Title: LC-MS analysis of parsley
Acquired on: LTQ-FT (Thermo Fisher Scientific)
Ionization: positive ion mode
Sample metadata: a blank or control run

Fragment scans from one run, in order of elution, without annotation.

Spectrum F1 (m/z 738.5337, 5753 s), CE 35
[323.1820,395] | [441.4281,1000] | [597.7222,454] | [625.5523,454] | [640.3996,631] | [648.1296,418] | [665.5945,425] | [677.8554,572] | [679.9321,483] | [680.8359,718] | [691.5297,992] | [703.3154,900] | [719.5694,395] | [720.4709,920]

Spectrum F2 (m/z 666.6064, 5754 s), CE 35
[311.3282,358] | [334.9567,284] | [383.2343,222] | [413.1588,207] | [451.0427,222] | [493.3932,238] | [576.9560,284] | [623.6196,397] | [624.6183,305] | [643.1462,634] | [643.9807,253] | [646.3577,269] | [648.3834,1000] | [649.1216,532]

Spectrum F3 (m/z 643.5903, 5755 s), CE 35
[353.0197,144] | [356.1393,549] | [369.2762,206] | [372.0956,275] | [376.2234,165] | [417.5107,154] | [431.2371,146] | [528.1215,460] | [589.8810,208] | [590.5759,135] | [602.4372,262] | [607.1420,243] | [624.9340,260] | [625.6092,1000]

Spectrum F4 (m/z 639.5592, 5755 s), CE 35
[195.1036,34] | [204.9493,33] | [341.1576,64] | [368.6581,46] | [369.3594,65] | [371.2662,87] | [387.2336,246] | [389.3167,935] | [406.8639,575] | [527.3707,58] | [598.0919,34] | [611.3071,86] | [611.9139,50] | [621.5169,1000]

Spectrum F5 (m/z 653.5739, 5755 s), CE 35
[201.0657,197] | [215.0530,149] | [333.2126,162] | [355.2668,219] | [356.2026,86] | [369.3721,277] | [383.2625,1000] | [384.3953,361] | [389.2641,227] | [401.2331,310] | [443.3078,81] | [471.4623,83] | [635.5903,276] | [636.6729,908]

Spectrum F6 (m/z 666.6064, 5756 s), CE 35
[283.1708,703] | [299.2628,172] | [339.0438,217] | [529.1452,268] | [568.5161,172] | [589.3339,184] | [614.3224,292] | [622.0749,208] | [623.4844,172] | [626.7928,331] | [632.4866,148] | [647.4912,148] | [650.3918,1000] | [651.3819,224]

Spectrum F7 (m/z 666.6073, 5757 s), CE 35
[388.2699,271] | [462.7566,219] | [508.1548,135] | [528.9644,276] | [531.4902,160] | [538.1583,136] | [604.6095,135] | [610.2729,135] | [630.5272,288] | [634.3115,320] | [643.4258,318] | [648.6106,1000] | [649.3605,252] | [651.8298,172]

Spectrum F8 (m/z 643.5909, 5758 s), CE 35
[251.1587,240] | [396.2840,277] | [471.4136,332] | [519.4564,276] | [569.4348,236] | [579.9233,223] | [590.3156,502] | [611.6425,492] | [620.6937,234] | [624.9440,1000] | [625.6336,649] | [626.3024,301] | [627.2577,209] | [628.5898,253]

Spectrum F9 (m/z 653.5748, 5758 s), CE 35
[201.0876,250] | [215.1960,121] | [219.0492,228] | [313.2236,83] | [356.4163,95] | [383.4037,1000] | [384.3683,293] | [389.3906,168] | [401.3018,266] | [407.1863,113] | [618.5526,85] | [635.8243,583] | [636.6656,625] | [637.4417,114]

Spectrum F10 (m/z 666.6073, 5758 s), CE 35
[309.3004,156] | [311.0918,146] | [379.3276,120] | [429.4812,97] | [463.0974,188] | [482.4900,303] | [497.7173,145] | [573.4898,129] | [601.7198,112] | [624.7880,362] | [630.1577,112] | [649.8796,225] | [650.8867,1000] | [651.5832,221]

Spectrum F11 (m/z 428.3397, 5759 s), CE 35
[278.2535,136] | [315.3064,311] | [319.2587,146] | [334.2072,320] | [344.3751,156] | [365.3490,148] | [369.1019,260] | [379.2800,211] | [380.1548,207] | [385.3985,217] | [405.1145,275] | [408.8073,284] | [410.4241,1000] | [411.4371,173]

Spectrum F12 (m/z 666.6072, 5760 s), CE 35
[347.2793,318] | [401.1459,250] | [417.1570,214] | [464.4818,232] | [519.5089,422] | [606.8768,214] | [611.0275,384] | [620.5905,232] | [621.4203,214] | [637.8506,387] | [642.8148,335] | [648.3214,1000] | [649.5148,762] | [657.5320,298]

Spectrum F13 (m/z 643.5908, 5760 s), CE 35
[283.1285,188] | [356.2319,201] | [371.1348,176] | [371.9288,375] | [407.1332,223] | [425.1296,186] | [429.4904,189] | [459.1902,188] | [489.3759,397] | [558.4565,189] | [568.2226,201] | [589.3279,226] | [625.8836,1000] | [635.1381,164]

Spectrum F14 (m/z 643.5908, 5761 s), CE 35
[267.1594,107] | [312.1754,128] | [327.2051,113] | [342.1621,79] | [417.2354,87] | [459.3162,1000] | [522.8540,100] | [589.7208,86] | [594.9873,271] | [609.6511,246] | [613.4883,183] | [624.0198,274] | [626.6266,675] | [627.3384,267]

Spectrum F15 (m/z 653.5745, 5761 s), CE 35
[187.0534,93] | [200.9579,154] | [204.9844,96] | [215.1086,96] | [219.0795,81] | [229.1518,130] | [369.1608,140] | [383.3368,1000] | [384.3890,291] | [401.0792,197] | [402.3288,89] | [635.9866,289] | [636.7390,405] | [637.4886,77]

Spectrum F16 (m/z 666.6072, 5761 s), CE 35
[309.9319,140] | [311.2189,337] | [353.1282,103] | [416.2630,144] | [465.2297,124] | [507.2003,113] | [570.1990,122] | [576.3781,103] | [583.4736,104] | [621.9858,150] | [623.7105,138] | [624.9919,113] | [649.5499,213] | [650.7613,1000]

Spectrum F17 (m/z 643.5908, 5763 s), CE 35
[213.2322,93] | [353.1343,94] | [355.1411,89] | [372.8962,66] | [439.5148,129] | [445.9712,134] | [459.3356,1000] | [498.0313,77] | [584.6760,147] | [595.2954,111] | [625.8735,146] | [626.5853,424] | [627.4473,247] | [635.0771,82]

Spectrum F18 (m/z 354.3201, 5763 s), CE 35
[295.2733,58] | [313.1945,1000] | [331.1552,429] | [336.3283,105]

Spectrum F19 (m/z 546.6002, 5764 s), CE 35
[295.3315,90] | [375.2583,50] | [392.9839,89] | [403.3344,103] | [420.4246,113] | [448.9832,111] | [462.9424,50] | [481.3406,51] | [500.1866,55] | [501.4220,148] | [510.1329,76] | [510.7497,55] | [528.3644,513] | [529.3388,1000]

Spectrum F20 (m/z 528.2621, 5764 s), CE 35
[497.2092,1000]

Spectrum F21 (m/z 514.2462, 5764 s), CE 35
[329.0149,48] | [468.4644,126] | [495.7049,181] | [497.2493,1000] | [505.6501,32]

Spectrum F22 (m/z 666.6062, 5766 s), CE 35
[369.0475,68] | [415.4916,68] | [487.2013,68] | [539.1690,103] | [543.0636,87] | [578.6709,87] | [586.8494,108] | [614.7432,55] | [621.3480,161] | [623.4797,68] | [640.0030,69] | [643.1113,209] | [649.4888,1000] | [650.5050,116]

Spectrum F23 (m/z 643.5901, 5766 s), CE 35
[281.1713,129] | [353.1448,90] | [444.8842,147] | [459.3152,1000] | [545.3174,104] | [556.4166,182] | [557.4694,181] | [591.5399,179] | [609.4001,222] | [613.3279,83] | [616.7339,147] | [625.9760,158] | [627.5408,394] | [635.4053,97]

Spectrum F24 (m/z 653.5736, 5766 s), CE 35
[191.0044,137] | [201.0533,263] | [215.1213,100] | [271.1227,63] | [333.2885,195] | [341.2710,59] | [355.3777,146] | [383.3589,600] | [387.2269,80] | [389.3817,93] | [401.2447,314] | [403.4150,89] | [635.1404,492] | [635.7494,1000]

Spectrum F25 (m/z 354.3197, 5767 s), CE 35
[295.2330,65] | [313.2164,1000] | [326.3703,59] | [331.0707,439] | [336.2655,113]

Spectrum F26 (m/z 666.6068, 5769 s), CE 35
[399.3283,126] | [423.1962,93] | [431.2723,93] | [439.4121,215] | [499.8832,287] | [544.5565,146] | [568.5932,106] | [573.8254,93] | [621.3342,124] | [625.6134,234] | [639.4727,207] | [642.4985,157] | [649.0640,293] | [649.6884,1000]

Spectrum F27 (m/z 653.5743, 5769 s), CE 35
[201.1012,82] | [204.8951,46] | [215.2068,50] | [219.0562,45] | [327.2139,48] | [330.9977,48] | [355.3179,101] | [369.3322,90] | [383.4494,652] | [389.2670,138] | [401.2481,186] | [406.8765,64] | [419.0626,48] | [635.5190,1000]

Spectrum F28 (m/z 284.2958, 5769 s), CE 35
[87.9632,917] | [94.8622,108] | [96.9014,145] | [99.9111,86] | [102.0269,1000] | [115.9922,522] | [130.0661,200] | [144.0694,227] | [158.0993,224] | [214.2591,288] | [242.2029,154] | [247.2688,89] | [248.2268,116] | [266.1559,299]

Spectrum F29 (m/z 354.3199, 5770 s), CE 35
[295.2453,48] | [313.2167,1000] | [331.0659,528] | [336.3627,143]

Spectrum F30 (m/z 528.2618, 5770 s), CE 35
[497.1404,1000]

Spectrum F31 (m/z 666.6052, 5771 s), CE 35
[311.2795,88] | [314.2560,103] | [346.1876,104] | [385.0447,256] | [443.2442,150] | [444.9677,103] | [462.3261,120] | [527.2552,121] | [596.3802,119] | [600.6416,120] | [624.6536,263] | [625.2966,103] | [648.4743,320] | [649.5822,1000]

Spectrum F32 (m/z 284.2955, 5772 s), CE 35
[87.9745,783] | [96.9833,108] | [100.0060,85] | [101.9084,1000] | [116.0677,426] | [130.0293,194] | [135.0732,132] | [144.0743,178] | [158.1489,135] | [172.1348,153] | [186.2027,253] | [214.2202,174] | [248.3098,106] | [266.2128,200]

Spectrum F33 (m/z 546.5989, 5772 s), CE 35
[327.0269,48] | [372.7360,48] | [433.4375,60] | [455.4742,56] | [479.0326,193] | [484.2318,106] | [485.5050,48] | [497.4520,103] | [499.4146,63] | [500.3388,59] | [501.0862,90] | [504.9183,97] | [529.2722,1000] | [530.4482,52]

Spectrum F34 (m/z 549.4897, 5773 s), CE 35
[237.2287,207] | [239.0154,446] | [242.9383,124] | [299.3186,116] | [329.1058,131] | [399.4835,131] | [448.3668,116] | [473.1693,139] | [489.5399,162] | [492.4995,108] | [503.9570,262] | [507.3691,342] | [508.1060,235] | [531.2469,1000]

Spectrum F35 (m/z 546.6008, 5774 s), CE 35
[296.3401,1000] | [399.3458,34] | [479.3684,34] | [505.1926,39] | [528.6176,112] | [529.5087,135]

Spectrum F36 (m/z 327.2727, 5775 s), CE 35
[111.0222,43] | [128.9436,64] | [143.0736,56] | [169.0600,35] | [213.0402,86] | [214.1629,55] | [227.2113,56] | [228.1840,38] | [249.2679,87] | [291.2197,34] | [297.1710,45] | [309.2470,608] | [310.2117,1000]

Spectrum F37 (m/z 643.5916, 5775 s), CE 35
[361.0987,221] | [412.4619,129] | [416.2684,92] | [436.1530,167] | [439.3808,101] | [441.9348,130] | [446.6651,129] | [459.4995,129] | [460.4419,1000] | [533.7716,102] | [572.9716,139] | [599.5245,397] | [627.5020,479] | [628.3795,240]

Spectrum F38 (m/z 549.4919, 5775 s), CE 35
[237.2593,105] | [239.2233,140] | [267.2551,85] | [281.0460,125] | [295.3373,78] | [422.6559,84] | [475.6629,68] | [489.4844,302] | [504.3710,115] | [505.3399,84] | [507.6099,78] | [508.2783,89] | [520.4933,94] | [531.4747,1000]

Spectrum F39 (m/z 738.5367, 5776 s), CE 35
[309.2370,615] | [473.7390,287] | [488.2199,307] | [563.6993,308] | [565.5296,680] | [625.6140,329] | [639.6033,472] | [689.1406,432] | [691.5391,266] | [707.4043,287] | [715.0255,267] | [719.4501,408] | [720.3188,1000] | [729.0794,658]

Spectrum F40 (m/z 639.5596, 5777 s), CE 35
[289.1337,61] | [318.7884,38] | [369.3224,161] | [371.4448,175] | [387.2773,211] | [389.3604,1000] | [406.4440,120] | [407.0790,587] | [526.4559,36] | [579.5275,68] | [611.6146,179] | [618.5875,91] | [620.9180,104] | [621.5898,848]

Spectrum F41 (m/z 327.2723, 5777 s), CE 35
[110.9657,45] | [128.9994,61] | [131.0190,35] | [143.0885,31] | [155.0495,48] | [213.0732,60] | [227.1353,48] | [228.2581,34] | [250.3004,53] | [281.3110,30] | [282.3501,61] | [297.1178,102] | [309.2190,647] | [310.2603,1000]

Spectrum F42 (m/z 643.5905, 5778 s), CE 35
[401.3088,139] | [435.3466,148] | [459.3225,634] | [460.3393,889] | [501.6609,148] | [524.7458,131] | [532.4035,148] | [578.1317,200] | [587.3891,139] | [599.1028,228] | [601.5356,383] | [609.7421,182] | [627.4542,1000] | [628.1821,407]

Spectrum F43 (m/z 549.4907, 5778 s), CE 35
[237.2029,162] | [239.0705,124] | [375.1495,168] | [441.7980,182] | [489.7175,412] | [491.3021,243] | [499.8821,193] | [503.0953,113] | [507.9104,205] | [509.3347,237] | [517.3242,132] | [530.4741,309] | [531.4265,1000] | [532.3380,280]

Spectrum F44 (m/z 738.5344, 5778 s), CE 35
[268.2639,255] | [316.1692,258] | [597.5660,446] | [598.2834,511] | [629.8789,275] | [659.7441,405] | [677.2940,318] | [686.8933,405] | [691.7297,234] | [694.1050,234] | [697.1700,451] | [703.2880,426] | [719.7161,425] | [720.6848,1000]

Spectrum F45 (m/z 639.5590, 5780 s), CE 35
[204.8895,83] | [219.2239,76] | [284.2999,69] | [301.2902,45] | [369.1628,93] | [371.4579,107] | [387.1951,388] | [389.3827,1000] | [406.9700,485] | [565.2872,47] | [581.2657,56] | [611.6409,286] | [621.4105,809] | [630.5529,63]

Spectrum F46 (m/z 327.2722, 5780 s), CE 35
[128.9998,96] | [130.9462,47] | [213.1343,85] | [214.1059,57] | [227.2026,86] | [228.2275,61] | [249.2439,105] | [250.2492,84] | [282.2488,66] | [291.3279,47] | [292.2997,48] | [297.0638,49] | [309.3628,936] | [310.2553,1000]

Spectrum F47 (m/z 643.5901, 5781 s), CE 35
[309.6978,173] | [459.2781,850] | [460.3317,1000] | [538.7966,182] | [587.7796,247] | [598.9631,282] | [600.4007,195] | [601.3283,238] | [604.2054,155] | [608.8457,355] | [614.9932,182] | [627.2842,765] | [628.3044,547] | [641.8365,155]

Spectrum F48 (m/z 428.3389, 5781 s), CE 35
[211.9827,138] | [228.1927,270] | [270.8468,107] | [297.1704,101] | [324.8981,153] | [369.3845,222] | [376.9738,112] | [378.1440,143] | [383.3872,159] | [397.3003,580] | [400.0253,206] | [404.9478,117] | [409.7619,1000] | [419.2445,117]

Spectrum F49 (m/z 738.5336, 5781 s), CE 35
[276.9913,117] | [447.0686,192] | [453.2625,128] | [471.3666,116] | [536.4184,116] | [554.5499,197] | [565.2862,210] | [679.0798,116] | [692.7938,127] | [697.0278,399] | [701.8498,175] | [713.3347,233] | [720.0593,1000] | [720.9435,541]

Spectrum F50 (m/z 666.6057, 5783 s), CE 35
[237.2214,102] | [311.7119,393] | [324.3353,120] | [415.2667,94] | [425.2481,118] | [465.3160,196] | [495.5400,102] | [518.9723,118] | [538.4756,102] | [568.7958,204] | [602.7832,102] | [632.6123,102] | [648.3293,1000] | [649.1358,234]

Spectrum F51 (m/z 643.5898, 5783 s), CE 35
[282.0620,102] | [324.6873,118] | [335.4066,298] | [371.4377,102] | [372.0692,102] | [410.9045,250] | [440.4835,126] | [462.5584,106] | [493.7567,236] | [585.6474,102] | [601.9127,189] | [612.7620,102] | [625.5300,1000] | [626.4088,175]

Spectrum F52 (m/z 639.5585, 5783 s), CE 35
[200.7973,50] | [205.0453,42] | [359.1877,41] | [369.4414,69] | [371.3260,164] | [387.1275,278] | [389.4302,1000] | [406.8635,529] | [439.2994,44] | [474.8241,44] | [598.2853,44] | [611.5151,141] | [620.8591,86] | [621.4880,932]

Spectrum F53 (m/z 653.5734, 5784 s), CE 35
[187.0175,95] | [201.0731,307] | [215.1328,234] | [319.3754,93] | [350.9194,101] | [355.3573,186] | [369.2994,165] | [383.2750,1000] | [384.3677,324] | [389.1969,242] | [401.3069,357] | [599.5856,117] | [635.9641,483] | [636.8837,502]

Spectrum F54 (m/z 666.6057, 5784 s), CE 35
[230.9015,312] | [311.3262,1000] | [391.1395,179] | [426.4470,251] | [522.3970,203] | [594.1872,179] | [601.5101,679] | [604.5999,167] | [622.6759,298] | [623.6631,572] | [627.3310,615] | [650.4610,819] | [651.6252,202] | [659.5978,179]

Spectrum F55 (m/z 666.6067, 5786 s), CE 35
[191.1899,126] | [259.2886,147] | [290.0314,158] | [411.1887,221] | [431.9625,178] | [465.5074,127] | [467.4098,126] | [554.2607,126] | [599.0285,126] | [617.1478,126] | [620.5389,158] | [635.3177,273] | [648.5833,1000] | [657.4732,210]

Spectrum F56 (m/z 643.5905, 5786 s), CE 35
[322.2031,334] | [336.3936,438] | [350.3261,255] | [390.3123,209] | [446.3273,397] | [499.5078,293] | [506.7066,354] | [581.8707,250] | [598.2574,292] | [599.4258,479] | [603.4111,334] | [624.7183,480] | [625.6633,1000] | [628.4881,282]

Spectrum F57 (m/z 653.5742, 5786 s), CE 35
[201.0408,192] | [215.1383,233] | [229.0828,112] | [341.2905,138] | [355.1707,293] | [369.2791,130] | [383.4014,1000] | [384.2922,324] | [389.4676,202] | [401.4561,441] | [600.9031,163] | [631.1099,187] | [636.2495,826] | [636.8725,439]

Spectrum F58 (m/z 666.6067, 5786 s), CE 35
[311.3091,1000] | [371.3627,171] | [389.3782,193] | [457.3019,171] | [458.5213,139] | [567.4422,151] | [600.6901,139] | [619.2313,323] | [622.5370,234] | [627.0482,246] | [649.4321,543] | [650.4634,766] | [651.3287,171] | [653.4642,192]

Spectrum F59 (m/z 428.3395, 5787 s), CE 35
[172.8408,95] | [175.9313,96] | [228.1745,1000] | [239.8881,95] | [274.2338,96] | [281.3383,118] | [284.3466,81] | [297.1005,192] | [334.2178,102] | [393.3116,110] | [397.2260,716] | [408.2528,132] | [410.3710,470] | [412.0394,132]

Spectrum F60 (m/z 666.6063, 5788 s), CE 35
[233.0749,208] | [517.4852,121] | [548.7867,251] | [556.3549,104] | [577.2285,397] | [580.2369,100] | [604.3227,107] | [607.8024,130] | [616.9456,139] | [620.3021,225] | [645.3527,156] | [648.5024,1000] | [649.3748,250] | [651.0529,113]

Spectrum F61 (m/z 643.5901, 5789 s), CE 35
[282.3391,268] | [335.3719,465] | [542.7800,349] | [543.9346,198] | [555.4684,267] | [571.2371,234] | [583.0556,268] | [586.2165,222] | [598.5251,199] | [608.5490,280] | [611.7604,421] | [613.5865,257] | [625.3965,1000] | [626.1925,312]

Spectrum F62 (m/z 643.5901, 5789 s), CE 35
[371.0972,56] | [428.8757,47] | [441.0770,53] | [459.2821,1000] | [516.3047,68] | [517.4422,53] | [523.3398,59] | [571.5593,50] | [577.1191,59] | [602.9863,67] | [608.1534,67] | [625.9688,127] | [626.6443,482] | [627.3638,168]

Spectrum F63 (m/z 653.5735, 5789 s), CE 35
[201.0932,195] | [215.0958,154] | [219.0280,92] | [327.1706,77] | [333.3209,160] | [341.3325,81] | [355.3550,242] | [369.3751,110] | [383.4008,1000] | [384.4451,178] | [389.4532,184] | [401.2653,216] | [635.8399,252] | [636.6260,687]

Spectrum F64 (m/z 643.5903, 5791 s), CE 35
[265.2306,64] | [407.9564,57] | [428.2473,45] | [459.2119,1000] | [510.7490,84] | [545.3456,45] | [581.3394,42] | [595.1641,125] | [596.7638,64] | [600.2079,121] | [609.2662,64] | [621.2839,67] | [625.9626,96] | [627.1911,337]

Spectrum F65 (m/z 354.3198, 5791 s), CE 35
[295.2593,61] | [313.2795,1000] | [331.1259,498] | [336.3126,114]

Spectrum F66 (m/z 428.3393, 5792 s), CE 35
[228.2300,1000] | [271.1479,427] | [283.8268,140] | [287.0131,182] | [309.2405,100] | [353.1432,117] | [368.3787,105] | [371.3227,211] | [379.4580,217] | [387.2278,362] | [397.4579,597] | [409.2620,289] | [410.1375,564] | [412.0269,246]

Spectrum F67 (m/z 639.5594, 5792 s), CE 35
[205.2218,82] | [369.3219,214] | [371.4393,341] | [373.4062,128] | [387.1579,131] | [388.2465,183] | [389.3413,831] | [390.4028,667] | [407.3447,347] | [408.1624,167] | [591.8550,82] | [611.4852,128] | [621.6092,1000] | [622.6769,621]

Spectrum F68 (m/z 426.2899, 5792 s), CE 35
[242.1570,72] | [243.2278,72] | [298.1555,84] | [310.1088,135] | [358.1540,80] | [378.1659,194] | [379.4376,139] | [383.0103,55] | [383.9644,72] | [385.0641,214] | [390.7515,76] | [407.4267,671] | [408.3816,1000] | [409.4217,126]

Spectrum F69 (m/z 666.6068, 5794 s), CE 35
[388.3267,89] | [389.3794,127] | [439.7099,116] | [453.2828,94] | [491.4948,118] | [497.1669,105] | [524.2309,116] | [551.3731,111] | [571.7109,89] | [611.5056,166] | [625.7751,216] | [648.6077,94] | [649.5624,1000] | [650.8250,144]

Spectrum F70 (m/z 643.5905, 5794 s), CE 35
[309.1468,57] | [356.8806,67] | [364.7330,61] | [371.3090,83] | [373.0752,56] | [408.7318,87] | [434.4829,100] | [459.3036,1000] | [555.3334,57] | [567.0399,100] | [603.0504,57] | [626.5809,370] | [627.6248,133] | [634.7640,92]

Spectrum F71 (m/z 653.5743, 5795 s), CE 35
[200.9500,164] | [215.1400,92] | [333.1851,60] | [355.2767,99] | [369.2917,47] | [371.2732,59] | [383.4463,521] | [387.3732,61] | [389.1649,139] | [401.3242,256] | [403.3072,129] | [407.0834,140] | [599.5152,92] | [635.4881,1000]

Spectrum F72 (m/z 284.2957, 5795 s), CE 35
[87.9647,1000] | [94.9852,138] | [96.9460,167] | [101.9986,986] | [115.9830,511] | [130.1445,234] | [158.1215,265] | [172.1084,254] | [186.2175,370] | [200.1040,426] | [228.2523,171] | [242.2561,168] | [248.2914,226] | [266.2425,261]

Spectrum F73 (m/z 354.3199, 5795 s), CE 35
[295.0668,59] | [312.7343,70] | [313.3550,1000] | [326.3985,96] | [331.1891,479] | [336.3356,154]

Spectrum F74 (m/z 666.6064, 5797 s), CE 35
[332.1783,107] | [411.4152,85] | [415.2433,91] | [430.3962,80] | [469.6854,85] | [495.4703,75] | [588.2995,149] | [605.2417,75] | [607.7874,85] | [625.6753,281] | [631.6380,96] | [643.8272,91] | [649.4376,1000] | [650.7276,74]

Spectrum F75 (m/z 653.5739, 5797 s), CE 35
[201.1712,131] | [214.9858,96] | [219.0750,201] | [355.2935,112] | [371.3439,89] | [372.9395,109] | [383.3517,833] | [389.2427,185] | [401.2029,331] | [403.3173,99] | [471.5775,92] | [599.7047,149] | [634.8926,108] | [635.7219,1000]

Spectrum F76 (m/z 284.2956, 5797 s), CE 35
[87.9321,713] | [94.9940,122] | [101.9346,1000] | [115.9887,486] | [121.0804,122] | [130.0663,225] | [135.1362,167] | [144.1345,157] | [158.1326,196] | [172.2032,231] | [186.1732,304] | [200.1709,298] | [242.2437,244] | [266.2033,360]

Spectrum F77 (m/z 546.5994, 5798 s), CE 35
[296.3605,1000] | [529.2631,193]

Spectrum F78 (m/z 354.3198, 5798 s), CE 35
[295.0681,39] | [313.2176,1000] | [326.3252,105] | [331.1094,494] | [336.2566,187]

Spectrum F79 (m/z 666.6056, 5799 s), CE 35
[299.3715,162] | [311.3373,354] | [314.3303,124] | [403.4595,143] | [471.5269,162] | [549.7714,299] | [577.5950,172] | [605.5286,305] | [623.5084,172] | [631.7136,251] | [637.7315,124] | [643.8846,190] | [649.3406,1000] | [650.2274,521]

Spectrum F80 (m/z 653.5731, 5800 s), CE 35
[187.1272,89] | [201.0861,106] | [215.1971,96] | [265.2440,101] | [299.0862,56] | [323.3415,124] | [355.2365,171] | [383.3199,666] | [389.3856,93] | [401.3517,298] | [403.3839,189] | [425.3934,61] | [635.0554,104] | [635.6734,1000]

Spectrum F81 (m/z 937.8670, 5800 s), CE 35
[415.3736,354] | [417.2617,1000] | [435.3099,472] | [512.9960,315] | [571.8231,258] | [675.4221,356] | [826.7442,176] | [891.7523,493] | [892.9612,196] | [907.7007,216] | [914.3204,322] | [919.8212,748]

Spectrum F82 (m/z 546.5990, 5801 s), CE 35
[280.7067,83] | [435.1287,99] | [475.6763,99] | [487.4108,73] | [500.0415,141] | [500.6796,135] | [502.0492,114] | [504.0891,94] | [504.9136,145] | [511.2576,78] | [518.3426,94] | [528.6125,1000] | [529.4323,877] | [537.0927,83]

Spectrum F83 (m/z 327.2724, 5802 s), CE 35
[96.9950,33] | [111.0425,34] | [128.9860,64] | [213.0439,58] | [214.0419,57] | [227.1450,45] | [228.1523,66] | [249.1659,46] | [250.2364,63] | [282.2688,48] | [291.3008,35] | [309.2460,409] | [310.2109,1000]

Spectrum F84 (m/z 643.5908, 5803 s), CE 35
[371.3997,108] | [387.4731,100] | [434.6735,100] | [451.4659,92] | [460.3216,1000] | [543.4062,94] | [561.6702,139] | [569.4562,124] | [587.4772,100] | [599.1809,231] | [615.0901,164] | [627.1951,383] | [627.8525,562] | [634.6704,100]

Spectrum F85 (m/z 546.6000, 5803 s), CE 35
[231.1923,135] | [275.3086,118] | [295.2116,90] | [328.3250,129] | [451.0190,198] | [472.5776,152] | [487.1278,157] | [497.2050,96] | [500.3442,135] | [503.1941,85] | [504.8736,107] | [524.5225,107] | [528.4695,858] | [529.4378,1000]

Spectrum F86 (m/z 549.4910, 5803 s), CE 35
[221.1497,91] | [239.1270,226] | [281.1666,82] | [298.3365,960] | [311.2914,72] | [331.0042,77] | [503.3493,96] | [512.9958,69] | [515.6235,82] | [517.2940,72] | [527.0143,130] | [530.2990,159] | [531.3075,1000] | [532.6003,144]

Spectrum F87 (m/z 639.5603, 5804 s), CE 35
[204.9871,223] | [331.2203,208] | [387.2098,223] | [389.3390,920] | [390.3085,720] | [406.7866,1000] | [407.4752,85] | [408.0906,207] | [526.4342,95] | [608.9456,95] | [611.7716,171] | [612.5936,125] | [621.7341,223] | [622.5995,602]

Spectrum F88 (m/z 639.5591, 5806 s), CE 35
[205.0686,86] | [293.3474,46] | [341.2321,61] | [371.3102,220] | [373.2175,52] | [387.1807,319] | [389.3134,980] | [403.4174,55] | [406.9142,760] | [465.4102,48] | [593.2560,48] | [604.2530,61] | [611.5592,188] | [621.3954,1000]

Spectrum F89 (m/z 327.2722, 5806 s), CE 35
[128.9471,67] | [143.0508,48] | [155.0786,47] | [212.9638,91] | [214.1011,88] | [227.1094,60] | [249.2221,108] | [250.2285,61] | [281.2796,50] | [282.3307,55] | [291.3443,50] | [297.1526,48] | [309.2750,765] | [310.2437,1000]

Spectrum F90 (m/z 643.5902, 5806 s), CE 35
[223.0433,191] | [315.2260,119] | [371.2564,100] | [372.0784,181] | [435.9545,108] | [459.6956,100] | [460.3578,487] | [525.3854,99] | [574.1780,154] | [580.9879,119] | [585.7769,109] | [602.6047,100] | [613.4251,118] | [627.5622,1000]

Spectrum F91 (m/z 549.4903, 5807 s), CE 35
[228.9904,95] | [239.2362,88] | [330.9058,114] | [381.3902,88] | [447.3062,114] | [451.0117,133] | [479.7037,120] | [491.7054,88] | [494.0407,139] | [499.5909,151] | [508.2858,114] | [531.3162,1000] | [532.5508,88] | [533.3544,252]
